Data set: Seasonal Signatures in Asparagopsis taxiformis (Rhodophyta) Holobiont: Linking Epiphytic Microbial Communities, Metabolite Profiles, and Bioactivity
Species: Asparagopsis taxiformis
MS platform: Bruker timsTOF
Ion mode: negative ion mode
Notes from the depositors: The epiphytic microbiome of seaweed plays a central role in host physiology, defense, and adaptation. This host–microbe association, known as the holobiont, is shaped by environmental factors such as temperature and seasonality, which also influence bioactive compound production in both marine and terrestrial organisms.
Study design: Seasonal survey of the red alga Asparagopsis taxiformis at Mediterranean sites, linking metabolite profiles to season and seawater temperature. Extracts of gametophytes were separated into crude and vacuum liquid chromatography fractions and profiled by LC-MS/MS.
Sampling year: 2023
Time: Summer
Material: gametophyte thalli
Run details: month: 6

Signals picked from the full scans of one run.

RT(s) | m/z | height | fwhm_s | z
834 | 246.898 | 2.5e3 | 42 | -
834 | 390.832 | 1.3e3 | 6 | -
835 | 352.863 | 2.1e3 | 49 | -
836 | 292.192 | 4.3e3 | 5 | -
836 | 204.913 | 3.8e3 | 46 | -
836 | 352.213 | 1.6e3 | 4 | -
838 | 178.903 | 2.8e3 | 44 | -
839 | 206.155 | 3.6e3 | 4 | -
839 | 180.926 | 1.5e3 | 18 | -
839 | 392.854 | 1.3e3 | 12 | -
841 | 311.169 | 3.0e3 | 6 | -
843 | 305.216 | 2.7e3 | 6 | -
845 | 325.184 | 2.7e3 | 6 | -
846 | 286.891 | 2.2e3 | 29 | -
849 | 339.200 | 3.2e3 | 6 | -
849 | 156.955 | 1.3e3 | 8 | -
851 | 274.182 | 1.8e3 | 4 | -
851 | 261.060 | 1.5e3 | 25 | -
851 | 775.535 | 1.2e3 | 7 | -
852 | 174.841 | 1.2e3 | 6 | -
853 | 473.283 | 2.6e3 | 5 | -
856 | 236.106 | 1.2e3 | 7 | -
858 | 199.170 | 2.9e3 | 9 | -
858 | 443.142 | 2.0e3 | 34 | -
858 | 326.315 | 1.6e3 | 19 | -
858 | 327.179 | 1.5e3 | 20 | -
858 | 661.526 | 1.2e3 | 13 | -
860 | 421.149 | 1.9e3 | 17 | -
860 | 567.463 | 1.6e3 | 14 | -
861 | 419.151 | 4.1e3 | 17 | -
861 | 170.845 | 1.6e3 | 47 | -
861 | 465.223 | 1.2e3 | 8 | -
862 | 753.552 | 2.5e3 | 39 | -
862 | 100.934 | 2.3e3 | 27 | -
862 | 383.175 | 1.3e3 | 11 | -
863 | 409.265 | 2.8e3 | 38 | -
863 | 641.573 | 1.8e3 | 30 | -
864 | 533.352 | 2.9e3 | 30 | -
864 | 174.841 | 1.8e3 | 22 | -
864 | 775.535 | 1.2e3 | 18 | -
